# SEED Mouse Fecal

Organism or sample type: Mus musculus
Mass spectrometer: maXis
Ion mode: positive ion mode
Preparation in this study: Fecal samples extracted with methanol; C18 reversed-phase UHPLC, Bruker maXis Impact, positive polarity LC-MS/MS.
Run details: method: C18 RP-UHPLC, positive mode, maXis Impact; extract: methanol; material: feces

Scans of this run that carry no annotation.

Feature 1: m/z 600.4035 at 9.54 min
(115.0751, 0.020)|(117.0895, 0.025)|(123.0404, 0.038)|(157.1219, 0.017)|(175.1310, 0.026)|(181.0814, 0.023)|(193.0826, 0.018)|(211.0909, 0.017)|(235.1265, 0.019)|(237.1083, 0.017)|(255.1183, 0.019)|(329.1563, 0.030)|(389.2476, 0.033)|(405.2400, 0.020)|(447.2883, 0.028)|(505.3288, 0.016)|(563.3684, 0.027)|(600.3956, 1.000)

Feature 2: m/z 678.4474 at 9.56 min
(99.0798, 0.014)|(115.0744, 0.011)|(117.0904, 0.023)|(123.0415, 0.023)|(133.0857, 0.015)|(157.1212, 0.011)|(175.1315, 0.022)|(181.0815, 0.013)|(197.0771, 0.014)|(405.2411, 0.010)|(447.2910, 0.015)|(465.2627, 0.011)|(505.3306, 0.010)|(675.4279, 0.032)|(675.6766, 0.036)|(675.9274, 0.029)|(676.1805, 0.021)|(678.4438, 1.000)

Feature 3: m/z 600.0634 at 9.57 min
(115.0731, 0.012)|(117.0915, 0.030)|(123.0415, 0.021)|(137.0575, 0.016)|(175.1325, 0.012)|(181.0834, 0.031)|(183.0606, 0.014)|(193.0833, 0.018)|(195.0968, 0.012)|(197.0771, 0.027)|(209.0760, 0.014)|(237.1103, 0.017)|(329.1538, 0.027)|(341.1525, 0.012)|(389.2477, 0.016)|(447.2926, 0.021)|(477.2974, 0.012)|(600.0610, 1.000)

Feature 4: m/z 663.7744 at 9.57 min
(99.0803, 0.014)|(108.0849, 0.014)|(115.0754, 0.015)|(117.0901, 0.034)|(123.0416, 0.028)|(133.0863, 0.018)|(157.1200, 0.014)|(175.1316, 0.025)|(193.0825, 0.015)|(233.1751, 0.017)|(237.1080, 0.016)|(329.1543, 0.023)|(347.1974, 0.015)|(391.2259, 0.014)|(405.2414, 0.015)|(419.2625, 0.016)|(653.4089, 0.014)|(663.7676, 1.000)

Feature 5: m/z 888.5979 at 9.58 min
(117.0917, 0.011)|(123.0411, 0.007)|(157.1200, 0.007)|(175.1333, 0.012)|(181.0830, 0.006)|(233.1746, 0.007)|(389.2516, 0.011)|(447.2883, 0.006)|(505.3304, 0.007)|(535.3404, 0.006)|(563.3735, 0.007)|(621.4075, 0.008)|(651.4189, 0.007)|(679.4539, 0.008)|(709.4684, 0.010)|(767.5039, 0.007)|(825.5439, 0.007)|(888.5964, 1.000)

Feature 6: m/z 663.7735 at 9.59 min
(87.0444, 0.012)|(99.0806, 0.013)|(108.0844, 0.012)|(115.0750, 0.016)|(117.0908, 0.032)|(123.0410, 0.017)|(133.0857, 0.017)|(157.1210, 0.016)|(175.1326, 0.023)|(197.0772, 0.014)|(329.1590, 0.012)|(389.2443, 0.014)|(421.2380, 0.011)|(447.2873, 0.019)|(479.2761, 0.011)|(491.3137, 0.011)|(505.3314, 0.012)|(663.7698, 1.000)

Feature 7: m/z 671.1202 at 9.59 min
(115.0756, 0.680)|(117.0903, 0.967)|(123.0414, 1.000)|(133.0855, 0.684)|(137.0565, 0.599)|(157.1212, 0.450)|(175.1318, 0.692)|(233.1748, 0.468)|(329.1545, 0.636)|(363.1958, 0.620)|(367.2154, 0.465)|(389.2492, 0.648)|(396.2352, 0.471)|(425.2582, 0.525)|(447.2904, 0.844)|(454.2778, 0.537)|(505.3262, 0.470)|(563.3700, 0.499)

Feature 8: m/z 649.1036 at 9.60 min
(99.0799, 0.497)|(115.0751, 0.587)|(117.0906, 1.000)|(123.0424, 0.668)|(137.0579, 0.421)|(157.1203, 0.462)|(175.1321, 0.641)|(181.0828, 0.516)|(193.0831, 0.415)|(329.1540, 0.472)|(377.2127, 0.360)|(389.2469, 0.444)|(419.2607, 0.446)|(447.2881, 0.373)|(505.3276, 0.555)|(593.3859, 0.350)|(609.3716, 0.424)|(647.4475, 0.407)

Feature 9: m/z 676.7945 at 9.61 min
(99.0814, 0.417)|(115.0747, 0.350)|(117.0912, 1.000)|(123.0410, 0.517)|(175.1312, 0.499)|(197.0774, 0.460)|(255.1208, 0.372)|(329.1532, 0.429)|(389.2484, 0.625)|(447.2874, 0.587)|(483.2975, 0.422)|(505.3289, 0.641)|(563.3749, 0.456)|(621.4106, 0.416)|(653.4024, 0.386)|(673.1067, 0.369)|(673.4346, 0.915)|(673.7747, 0.426)

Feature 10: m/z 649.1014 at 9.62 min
(99.0811, 0.024)|(108.0860, 0.018)|(115.0762, 0.023)|(117.0911, 0.034)|(123.0412, 0.023)|(133.0861, 0.015)|(137.0572, 0.014)|(157.1212, 0.019)|(175.1329, 0.030)|(181.0817, 0.017)|(197.0779, 0.017)|(329.1550, 0.021)|(389.2475, 0.017)|(435.2518, 0.015)|(447.2901, 0.024)|(449.2726, 0.014)|(505.3268, 0.019)|(649.0955, 1.000)

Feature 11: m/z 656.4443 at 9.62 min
(117.0912, 0.561)|(123.0422, 0.447)|(137.0569, 0.410)|(175.1330, 0.504)|(197.0773, 0.462)|(319.1728, 0.397)|(374.2251, 0.375)|(389.2470, 0.615)|(432.2674, 0.432)|(447.2921, 0.607)|(461.2867, 0.503)|(490.3082, 0.361)|(505.3321, 0.612)|(519.3284, 0.384)|(563.3691, 0.478)|(653.4165, 0.681)|(653.6667, 1.000)|(653.9189, 0.865)

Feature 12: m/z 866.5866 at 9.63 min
(117.0901, 0.014)|(157.1219, 0.008)|(175.1315, 0.012)|(233.1741, 0.009)|(389.2502, 0.011)|(491.3149, 0.008)|(505.3295, 0.010)|(563.3736, 0.011)|(607.3977, 0.009)|(621.4116, 0.011)|(679.4592, 0.009)|(723.4797, 0.009)|(863.5590, 0.039)|(863.8926, 0.059)|(864.2238, 0.045)|(864.5615, 0.028)|(864.8929, 0.013)|(866.5861, 1.000)

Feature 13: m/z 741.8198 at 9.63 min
(89.0603, 0.009)|(99.0797, 0.012)|(115.0747, 0.010)|(117.0904, 0.015)|(123.0412, 0.015)|(133.0871, 0.011)|(175.1329, 0.008)|(177.1104, 0.007)|(181.0838, 0.009)|(195.0991, 0.008)|(237.1076, 0.008)|(269.1364, 0.007)|(329.1558, 0.008)|(369.1921, 0.008)|(421.2309, 0.007)|(439.2767, 0.008)|(476.2901, 0.008)|(741.8179, 1.000)

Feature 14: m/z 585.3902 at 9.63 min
(123.0412, 0.043)|(137.0566, 0.031)|(181.0819, 0.029)|(193.0836, 0.021)|(195.0992, 0.024)|(197.0764, 0.030)|(209.0779, 0.021)|(211.0918, 0.030)|(237.1090, 0.029)|(255.1192, 0.018)|(267.1209, 0.018)|(295.1484, 0.020)|(313.1592, 0.022)|(329.1547, 0.027)|(447.2882, 0.018)|(583.3482, 0.018)|(583.8818, 0.018)|(585.3878, 1.000)

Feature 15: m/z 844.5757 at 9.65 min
(99.0801, 0.009)|(108.0859, 0.007)|(115.0751, 0.007)|(117.0908, 0.023)|(157.1221, 0.011)|(175.1333, 0.018)|(186.1228, 0.009)|(233.1746, 0.007)|(331.2109, 0.007)|(389.2498, 0.012)|(447.2881, 0.016)|(505.3309, 0.015)|(563.3704, 0.020)|(621.4146, 0.016)|(679.4527, 0.016)|(737.4987, 0.013)|(795.5404, 0.009)|(844.5739, 1.000)

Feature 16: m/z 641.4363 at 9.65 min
(117.0909, 1.000)|(123.0408, 0.761)|(137.0560, 0.381)|(175.1333, 0.550)|(209.0778, 0.350)|(313.1991, 0.411)|(329.1537, 0.373)|(333.1880, 0.469)|(380.2445, 0.361)|(389.2491, 0.940)|(391.2273, 0.477)|(410.2559, 0.567)|(438.2849, 0.385)|(439.2751, 0.650)|(447.2875, 0.834)|(468.2948, 0.493)|(505.3320, 0.389)|(621.4142, 0.452)

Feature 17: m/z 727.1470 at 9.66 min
(87.0453, 0.008)|(89.0606, 0.008)|(115.0748, 0.012)|(117.0904, 0.022)|(123.0409, 0.019)|(133.0845, 0.017)|(137.0568, 0.014)|(157.1208, 0.009)|(175.1322, 0.015)|(177.1129, 0.011)|(197.0784, 0.011)|(237.1087, 0.009)|(255.1183, 0.008)|(439.2760, 0.008)|(723.4705, 0.008)|(724.9754, 0.008)|(725.4750, 0.017)|(727.1437, 1.000)

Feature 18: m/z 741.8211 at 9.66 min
(99.0816, 0.014)|(117.0909, 0.014)|(123.0425, 0.009)|(133.0852, 0.021)|(137.0564, 0.013)|(175.1341, 0.012)|(177.1109, 0.009)|(181.0843, 0.013)|(193.0828, 0.009)|(197.0781, 0.013)|(209.0785, 0.012)|(233.1717, 0.011)|(237.1079, 0.014)|(255.1206, 0.013)|(329.1562, 0.012)|(621.4131, 0.009)|(727.4703, 0.011)|(741.8188, 1.000)

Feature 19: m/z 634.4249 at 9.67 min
(108.0856, 0.016)|(117.0901, 0.021)|(157.1219, 0.014)|(175.1328, 0.018)|(329.1570, 0.019)|(389.2497, 0.024)|(391.2283, 0.016)|(447.2905, 0.025)|(463.2859, 0.013)|(505.3307, 0.023)|(563.3724, 0.015)|(621.4119, 0.015)|(631.4054, 0.030)|(631.6577, 0.040)|(631.9081, 0.031)|(632.1554, 0.017)|(632.4077, 0.014)|(634.4210, 1.000)

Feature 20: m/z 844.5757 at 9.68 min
(99.0809, 0.005)|(115.0751, 0.005)|(117.0910, 0.012)|(157.1214, 0.006)|(175.1327, 0.011)|(186.1232, 0.007)|(233.1752, 0.007)|(389.2504, 0.015)|(447.2913, 0.020)|(505.3318, 0.015)|(563.3726, 0.014)|(621.4136, 0.017)|(679.4541, 0.012)|(680.4597, 0.006)|(737.4991, 0.012)|(738.5010, 0.005)|(795.5408, 0.010)|(844.5745, 1.000)

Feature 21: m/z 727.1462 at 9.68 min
(99.0810, 0.010)|(115.0757, 0.009)|(117.0912, 0.021)|(123.0418, 0.016)|(133.0864, 0.010)|(137.0578, 0.010)|(157.1223, 0.011)|(175.1318, 0.017)|(181.0838, 0.009)|(209.0774, 0.009)|(389.2441, 0.009)|(393.2064, 0.010)|(437.2317, 0.009)|(712.4631, 0.009)|(723.4717, 0.009)|(725.2312, 0.010)|(725.4775, 0.018)|(727.1443, 1.000)

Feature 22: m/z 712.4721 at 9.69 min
(87.0449, 0.009)|(99.0815, 0.010)|(108.0853, 0.008)|(115.0767, 0.012)|(117.0908, 0.022)|(123.0414, 0.013)|(133.0868, 0.013)|(157.1213, 0.009)|(175.1321, 0.016)|(197.0786, 0.011)|(209.0766, 0.008)|(237.1091, 0.008)|(329.1579, 0.008)|(447.2892, 0.011)|(463.2892, 0.009)|(651.4308, 0.008)|(681.4359, 0.008)|(712.4687, 1.000)

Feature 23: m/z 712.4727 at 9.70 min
(87.0449, 0.009)|(89.0599, 0.009)|(99.0807, 0.010)|(115.0754, 0.008)|(117.0907, 0.017)|(123.0411, 0.011)|(133.0860, 0.012)|(137.0573, 0.009)|(157.1217, 0.011)|(175.1336, 0.014)|(181.0829, 0.010)|(193.0853, 0.008)|(237.1086, 0.008)|(329.1577, 0.010)|(367.2219, 0.008)|(389.2472, 0.009)|(695.4489, 0.008)|(712.4693, 1.000)

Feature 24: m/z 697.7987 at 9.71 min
(87.0450, 0.010)|(89.0610, 0.010)|(99.0809, 0.015)|(115.0757, 0.015)|(117.0907, 0.028)|(123.0417, 0.020)|(157.1218, 0.013)|(175.1315, 0.016)|(181.0821, 0.010)|(197.0785, 0.011)|(233.1739, 0.012)|(381.2367, 0.010)|(405.2459, 0.009)|(447.2883, 0.013)|(468.2944, 0.009)|(651.4312, 0.009)|(678.6708, 0.016)|(697.7938, 1.000)

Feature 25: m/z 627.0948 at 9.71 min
(117.0907, 0.308)|(123.0416, 0.353)|(137.0581, 0.292)|(197.0780, 0.246)|(329.1560, 0.286)|(388.2396, 0.256)|(389.2491, 0.481)|(405.2456, 0.339)|(409.2649, 0.251)|(417.2633, 0.232)|(438.2853, 0.292)|(446.2855, 0.292)|(447.2888, 0.534)|(463.2878, 0.336)|(475.3047, 0.300)|(505.3326, 0.400)|(621.4140, 0.270)|(624.0298, 1.000)

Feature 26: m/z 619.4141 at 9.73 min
(117.0914, 0.017)|(289.9428, 0.019)|(331.9530, 0.040)|(351.9602, 0.026)|(389.2520, 0.021)|(393.9697, 0.064)|(413.9751, 0.056)|(415.9710, 0.040)|(447.2921, 0.027)|(455.9871, 0.062)|(457.9810, 0.019)|(475.9904, 0.062)|(477.9878, 0.133)|(505.3323, 0.019)|(540.0048, 0.333)|(541.0071, 0.032)|(558.0138, 0.108)|(619.4117, 1.000)

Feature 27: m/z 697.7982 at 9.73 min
(87.0449, 0.008)|(99.0818, 0.010)|(115.0757, 0.010)|(117.0911, 0.021)|(123.0413, 0.019)|(133.0863, 0.008)|(157.1215, 0.014)|(175.1338, 0.013)|(195.0990, 0.007)|(197.0777, 0.008)|(209.0791, 0.010)|(233.1751, 0.009)|(389.2480, 0.008)|(447.2919, 0.008)|(639.3890, 0.009)|(678.6680, 0.011)|(695.4543, 0.008)|(697.7949, 1.000)

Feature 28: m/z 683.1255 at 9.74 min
(87.0445, 0.013)|(99.0810, 0.017)|(108.0854, 0.014)|(115.0755, 0.023)|(117.0919, 0.035)|(123.0425, 0.023)|(133.0858, 0.013)|(137.0574, 0.015)|(157.1225, 0.018)|(175.1330, 0.022)|(209.0778, 0.013)|(237.1079, 0.013)|(267.1186, 0.013)|(361.2225, 0.013)|(419.2635, 0.014)|(447.2913, 0.013)|(679.4408, 0.018)|(683.1201, 1.000)

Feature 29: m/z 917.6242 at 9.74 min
(99.0801, 0.008)|(115.0750, 0.009)|(117.0914, 0.014)|(157.1229, 0.009)|(175.1334, 0.014)|(361.2193, 0.007)|(389.2499, 0.008)|(447.2877, 0.010)|(505.3352, 0.010)|(563.3721, 0.009)|(593.3870, 0.008)|(621.4127, 0.009)|(651.4247, 0.008)|(679.4549, 0.009)|(709.4688, 0.009)|(737.4961, 0.009)|(767.5115, 0.007)|(917.6229, 1.000)

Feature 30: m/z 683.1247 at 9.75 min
(87.0444, 0.017)|(99.0809, 0.012)|(108.0861, 0.010)|(115.0756, 0.018)|(117.0919, 0.034)|(123.0428, 0.018)|(137.0587, 0.009)|(175.1334, 0.020)|(197.0775, 0.009)|(329.1563, 0.009)|(389.2529, 0.010)|(435.2558, 0.010)|(447.2916, 0.014)|(479.2805, 0.009)|(505.3298, 0.012)|(679.4512, 0.015)|(679.6871, 0.010)|(683.1214, 1.000)

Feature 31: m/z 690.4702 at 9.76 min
(115.0763, 0.629)|(117.0908, 0.774)|(123.0425, 0.680)|(133.0854, 0.688)|(137.0578, 0.565)|(175.1333, 0.647)|(197.0798, 0.676)|(329.1575, 0.772)|(389.2501, 0.776)|(409.2642, 0.457)|(425.2589, 0.504)|(447.2930, 0.639)|(454.2821, 1.000)|(461.2899, 0.509)|(483.3022, 0.542)|(505.3333, 0.696)|(512.3232, 0.559)|(541.3466, 0.462)

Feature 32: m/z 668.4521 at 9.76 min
(99.0808, 0.029)|(108.0864, 0.023)|(115.0755, 0.020)|(117.0919, 0.036)|(123.0417, 0.033)|(137.0574, 0.019)|(157.1219, 0.022)|(175.1331, 0.028)|(181.0852, 0.020)|(209.0787, 0.026)|(233.1743, 0.019)|(237.1076, 0.018)|(389.2474, 0.019)|(419.2591, 0.020)|(666.4473, 0.023)|(666.7010, 0.026)|(666.9463, 0.019)|(668.4454, 1.000)

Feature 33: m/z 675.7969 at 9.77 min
(115.0748, 0.610)|(117.0916, 1.000)|(123.0423, 0.569)|(133.0857, 0.639)|(137.0579, 0.460)|(157.1224, 0.603)|(175.1330, 0.746)|(177.1143, 0.452)|(377.2127, 0.509)|(389.2517, 0.518)|(403.2481, 0.637)|(432.2700, 0.580)|(438.2888, 0.500)|(447.2898, 0.595)|(461.2901, 0.487)|(468.2971, 0.438)|(490.3127, 0.496)|(505.3368, 0.535)

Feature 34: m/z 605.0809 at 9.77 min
(87.0451, 0.462)|(108.0864, 0.457)|(117.0909, 0.996)|(123.0417, 1.000)|(137.0578, 0.493)|(175.1330, 0.768)|(181.0840, 0.592)|(197.0792, 0.837)|(237.1088, 0.476)|(255.1188, 0.571)|(329.1566, 0.636)|(389.2503, 0.598)|(433.2753, 0.474)|(447.2913, 0.716)|(543.4725, 0.731)|(563.3801, 0.586)|(603.4100, 0.600)|(603.4692, 0.549)

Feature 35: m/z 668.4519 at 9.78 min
(99.0806, 0.018)|(108.0876, 0.020)|(115.0753, 0.023)|(117.0915, 0.027)|(123.0421, 0.015)|(133.0872, 0.012)|(157.1237, 0.014)|(175.1339, 0.024)|(181.0846, 0.013)|(197.0793, 0.013)|(233.1768, 0.014)|(377.2147, 0.014)|(389.2506, 0.015)|(435.2579, 0.013)|(447.2930, 0.019)|(505.3312, 0.015)|(666.6954, 0.018)|(668.4469, 1.000)

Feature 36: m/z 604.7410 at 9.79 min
(117.0923, 0.014)|(123.0424, 0.018)|(137.0603, 0.014)|(175.1339, 0.013)|(181.0823, 0.012)|(197.0810, 0.021)|(209.0795, 0.017)|(211.0959, 0.017)|(255.1221, 0.013)|(329.1561, 0.017)|(431.2781, 0.011)|(433.2781, 0.012)|(447.2934, 0.017)|(491.3191, 0.015)|(505.3367, 0.018)|(543.4705, 0.017)|(601.4796, 0.012)|(604.7392, 1.000)

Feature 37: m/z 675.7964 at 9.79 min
(115.0763, 0.530)|(117.0917, 0.998)|(123.0426, 0.535)|(133.0856, 0.498)|(175.1335, 0.606)|(319.1743, 0.504)|(329.1567, 0.439)|(377.2149, 0.476)|(389.2513, 0.661)|(403.2498, 0.459)|(432.2702, 0.842)|(435.2535, 0.460)|(447.2928, 0.729)|(461.2881, 1.000)|(468.2985, 0.426)|(490.3102, 0.473)|(505.3354, 0.503)|(519.3297, 0.506)

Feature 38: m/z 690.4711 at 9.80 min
(117.0922, 0.770)|(123.0427, 0.917)|(175.1320, 0.715)|(197.0777, 0.675)|(329.1564, 0.911)|(363.2010, 0.605)|(367.2192, 0.602)|(389.2546, 0.896)|(425.2628, 0.955)|(447.2957, 1.000)|(454.2827, 0.673)|(483.3056, 0.690)|(505.3367, 0.890)|(512.3257, 0.700)|(668.1139, 0.654)|(668.4453, 0.965)|(668.7775, 0.677)|(679.4622, 0.724)

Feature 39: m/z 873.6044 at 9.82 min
(115.0767, 0.008)|(117.0919, 0.017)|(157.1046, 0.008)|(157.1216, 0.009)|(175.1337, 0.017)|(186.1246, 0.007)|(233.1766, 0.009)|(389.2530, 0.010)|(447.2933, 0.017)|(505.3374, 0.014)|(563.3777, 0.013)|(621.4185, 0.016)|(679.4611, 0.017)|(680.4672, 0.007)|(737.5029, 0.014)|(795.5436, 0.009)|(853.5852, 0.007)|(873.6027, 1.000)

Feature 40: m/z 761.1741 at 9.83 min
(87.0449, 0.009)|(99.0818, 0.011)|(115.0757, 0.012)|(117.0929, 0.016)|(123.0430, 0.014)|(133.0876, 0.009)|(137.0580, 0.012)|(175.1339, 0.012)|(193.0845, 0.010)|(197.0794, 0.010)|(209.0808, 0.012)|(233.1761, 0.008)|(255.1193, 0.009)|(385.1855, 0.010)|(403.1919, 0.010)|(447.2923, 0.011)|(505.3285, 0.009)|(761.1725, 1.000)

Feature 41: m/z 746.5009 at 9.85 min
(99.0814, 0.008)|(115.0773, 0.010)|(117.0924, 0.012)|(123.0421, 0.011)|(133.0879, 0.010)|(137.0588, 0.008)|(157.1242, 0.009)|(175.1344, 0.015)|(181.0847, 0.010)|(193.0850, 0.007)|(195.1057, 0.008)|(197.0812, 0.009)|(209.0803, 0.009)|(387.2037, 0.009)|(447.2874, 0.010)|(505.3312, 0.007)|(563.3769, 0.007)|(746.4998, 1.000)

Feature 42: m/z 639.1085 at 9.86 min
(87.0461, 0.024)|(99.0814, 0.021)|(108.0871, 0.018)|(115.0764, 0.025)|(117.0922, 0.044)|(123.0428, 0.022)|(157.1233, 0.017)|(175.1350, 0.036)|(181.0857, 0.017)|(233.1772, 0.015)|(389.2550, 0.019)|(405.2496, 0.022)|(447.2979, 0.029)|(505.3364, 0.027)|(563.3754, 0.024)|(621.4222, 0.018)|(635.6675, 0.020)|(639.1006, 1.000)

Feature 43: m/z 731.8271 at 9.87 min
(87.0455, 0.007)|(115.0773, 0.007)|(117.0930, 0.015)|(123.0433, 0.011)|(133.0869, 0.011)|(157.1235, 0.009)|(175.1347, 0.009)|(177.1143, 0.007)|(181.0854, 0.007)|(195.1014, 0.007)|(197.0806, 0.006)|(233.1758, 0.007)|(329.1580, 0.006)|(433.2747, 0.006)|(446.2860, 0.006)|(475.3040, 0.007)|(505.3321, 0.006)|(731.8255, 1.000)

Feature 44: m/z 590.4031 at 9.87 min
(123.0435, 0.030)|(137.0576, 0.018)|(179.1046, 0.012)|(181.0851, 0.015)|(183.0650, 0.019)|(197.0819, 0.018)|(255.1221, 0.014)|(329.1581, 0.017)|(389.2547, 0.019)|(409.2666, 0.016)|(447.2965, 0.022)|(505.3339, 0.018)|(563.3813, 0.016)|(587.5033, 0.056)|(587.5494, 0.045)|(588.5080, 0.018)|(588.5560, 0.024)|(590.4022, 1.000)

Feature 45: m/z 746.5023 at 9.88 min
(115.0764, 0.011)|(117.0920, 0.014)|(123.0435, 0.010)|(133.0881, 0.009)|(137.0581, 0.011)|(175.1339, 0.014)|(181.0847, 0.011)|(197.0807, 0.008)|(209.0815, 0.009)|(447.2921, 0.011)|(498.3111, 0.009)|(505.3350, 0.011)|(563.3792, 0.010)|(679.4615, 0.010)|(731.8256, 0.008)|(737.4994, 0.011)|(741.4645, 0.009)|(746.5007, 1.000)

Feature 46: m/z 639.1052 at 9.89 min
(99.0833, 0.010)|(108.0874, 0.012)|(115.0771, 0.012)|(117.0932, 0.020)|(123.0435, 0.015)|(175.1343, 0.019)|(313.2014, 0.009)|(389.2547, 0.020)|(419.2640, 0.011)|(447.2974, 0.023)|(453.2959, 0.012)|(477.3098, 0.009)|(505.3398, 0.019)|(563.3820, 0.014)|(621.4214, 0.012)|(635.6674, 0.012)|(635.9186, 0.009)|(639.1013, 1.000)

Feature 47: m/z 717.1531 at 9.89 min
(99.0817, 0.011)|(115.0777, 0.009)|(117.0927, 0.018)|(123.0443, 0.008)|(175.1355, 0.013)|(181.0852, 0.008)|(233.1783, 0.008)|(329.1590, 0.007)|(417.2660, 0.008)|(482.3124, 0.008)|(505.3347, 0.007)|(709.4763, 0.007)|(713.9851, 0.008)|(714.2318, 0.011)|(714.7319, 0.008)|(715.4693, 0.015)|(715.5794, 0.008)|(717.1509, 1.000)

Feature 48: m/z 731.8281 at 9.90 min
(87.0463, 0.006)|(99.0820, 0.009)|(117.0927, 0.017)|(123.0427, 0.009)|(133.0881, 0.010)|(157.1242, 0.009)|(175.1353, 0.017)|(197.0808, 0.007)|(237.1121, 0.007)|(329.1592, 0.008)|(369.1920, 0.007)|(389.2487, 0.010)|(447.2892, 0.011)|(505.3343, 0.012)|(563.3721, 0.009)|(621.4214, 0.010)|(679.4641, 0.008)|(731.8265, 1.000)

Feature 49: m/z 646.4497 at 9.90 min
(117.0929, 0.844)|(123.0433, 0.573)|(181.0863, 0.509)|(255.1216, 0.399)|(329.1612, 0.861)|(331.2144, 0.397)|(380.2495, 0.473)|(388.2482, 0.490)|(389.2568, 0.611)|(405.2511, 0.417)|(409.7697, 0.398)|(446.2905, 0.598)|(447.2931, 0.786)|(475.3103, 0.512)|(505.3386, 0.514)|(643.5300, 1.000)|(644.4388, 0.478)|(644.5402, 0.541)

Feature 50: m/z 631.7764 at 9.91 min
(117.0935, 0.861)|(123.0430, 0.635)|(175.1345, 0.663)|(197.0800, 0.556)|(329.1605, 0.837)|(361.2232, 0.646)|(380.2531, 0.609)|(389.2553, 0.863)|(395.2546, 0.572)|(409.2711, 0.589)|(419.2655, 0.556)|(424.2749, 0.816)|(438.2899, 0.663)|(447.2992, 0.853)|(453.2954, 1.000)|(482.3187, 0.553)|(505.3382, 0.591)|(629.5193, 0.477)

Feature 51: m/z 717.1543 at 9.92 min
(99.0808, 0.009)|(115.0774, 0.010)|(117.0926, 0.017)|(123.0442, 0.007)|(133.0888, 0.010)|(157.1250, 0.007)|(175.1353, 0.016)|(181.0856, 0.007)|(197.0802, 0.007)|(329.1612, 0.008)|(389.2577, 0.009)|(447.2959, 0.011)|(505.3382, 0.012)|(563.3862, 0.008)|(714.2396, 0.013)|(714.4861, 0.009)|(715.4720, 0.007)|(717.1535, 1.000)

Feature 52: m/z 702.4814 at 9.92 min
(99.0825, 0.013)|(108.0883, 0.009)|(115.0775, 0.010)|(117.0929, 0.021)|(123.0444, 0.016)|(133.0885, 0.009)|(137.0591, 0.010)|(175.1353, 0.017)|(195.1023, 0.008)|(197.0820, 0.008)|(329.1615, 0.011)|(389.2546, 0.008)|(433.2842, 0.008)|(447.2999, 0.011)|(475.3100, 0.008)|(505.3410, 0.008)|(537.3287, 0.008)|(702.4773, 1.000)

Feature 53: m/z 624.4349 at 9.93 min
(393.9758, 0.027)|(455.9938, 0.025)|(475.9975, 0.023)|(477.9951, 0.045)|(540.0115, 0.117)|(558.0238, 0.038)|(622.0353, 1.000)|(624.4271, 0.249)

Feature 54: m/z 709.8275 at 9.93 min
(115.0775, 0.532)|(117.0929, 1.000)|(123.0437, 0.591)|(133.0876, 0.540)|(137.0594, 0.517)|(175.1353, 0.683)|(233.1777, 0.510)|(305.1628, 0.518)|(363.2051, 0.559)|(389.2567, 0.646)|(409.2726, 0.496)|(425.2676, 0.921)|(447.2961, 0.805)|(454.2906, 0.599)|(483.3083, 0.543)|(512.3285, 0.577)|(541.3505, 0.497)|(679.4669, 0.545)

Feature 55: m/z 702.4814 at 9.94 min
(99.0828, 0.008)|(108.0884, 0.008)|(115.0776, 0.007)|(117.0936, 0.017)|(123.0440, 0.014)|(157.1252, 0.008)|(175.1356, 0.012)|(255.1242, 0.008)|(329.1636, 0.007)|(389.2573, 0.007)|(447.2992, 0.012)|(461.2943, 0.007)|(490.3164, 0.007)|(505.3433, 0.012)|(563.3844, 0.008)|(621.4261, 0.008)|(679.4688, 0.007)|(702.4794, 1.000)

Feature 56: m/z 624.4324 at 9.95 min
(393.9763, 0.024)|(455.9936, 0.023)|(476.0016, 0.026)|(477.9966, 0.044)|(540.0140, 0.113)|(558.0240, 0.040)|(622.0369, 1.000)|(624.4289, 0.374)

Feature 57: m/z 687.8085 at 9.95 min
(99.0825, 0.016)|(115.0770, 0.017)|(117.0930, 0.022)|(123.0448, 0.020)|(133.0883, 0.010)|(137.0595, 0.010)|(157.1257, 0.013)|(175.1358, 0.022)|(181.0869, 0.013)|(233.1775, 0.012)|(255.1243, 0.012)|(329.1631, 0.016)|(389.2531, 0.011)|(447.3000, 0.013)|(563.3852, 0.010)|(621.4286, 0.012)|(685.5867, 0.020)|(687.8033, 1.000)

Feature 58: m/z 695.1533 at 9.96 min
(99.0829, 0.425)|(115.0766, 0.477)|(117.0934, 1.000)|(133.0881, 0.682)|(175.1360, 0.564)|(313.2018, 0.466)|(377.2220, 0.554)|(389.2576, 0.664)|(403.2553, 0.727)|(432.2770, 0.831)|(439.2832, 0.428)|(447.3004, 0.708)|(461.2971, 0.748)|(490.3206, 0.657)|(519.3401, 0.426)|(639.1073, 0.451)|(678.6829, 0.491)|(693.4587, 0.813)

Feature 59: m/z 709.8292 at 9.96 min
(117.0935, 0.873)|(175.1356, 0.796)|(233.1785, 0.562)|(367.2222, 0.600)|(389.2560, 0.531)|(396.2441, 0.487)|(409.2737, 0.647)|(425.2687, 0.780)|(447.3026, 0.702)|(454.2913, 0.731)|(483.3094, 1.000)|(512.3328, 0.581)|(541.3516, 0.513)|(621.4265, 0.599)|(687.4708, 0.598)|(687.8010, 0.694)|(688.1400, 0.539)|(707.4725, 0.487)

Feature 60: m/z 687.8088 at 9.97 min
(108.0885, 0.009)|(115.0779, 0.012)|(117.0935, 0.021)|(123.0437, 0.009)|(137.0595, 0.008)|(157.1259, 0.008)|(175.1371, 0.012)|(197.0816, 0.009)|(233.1799, 0.009)|(255.1239, 0.009)|(329.1639, 0.008)|(389.2584, 0.011)|(447.3022, 0.012)|(505.3414, 0.010)|(563.3866, 0.008)|(679.4708, 0.009)|(685.5812, 0.013)|(687.8052, 1.000)
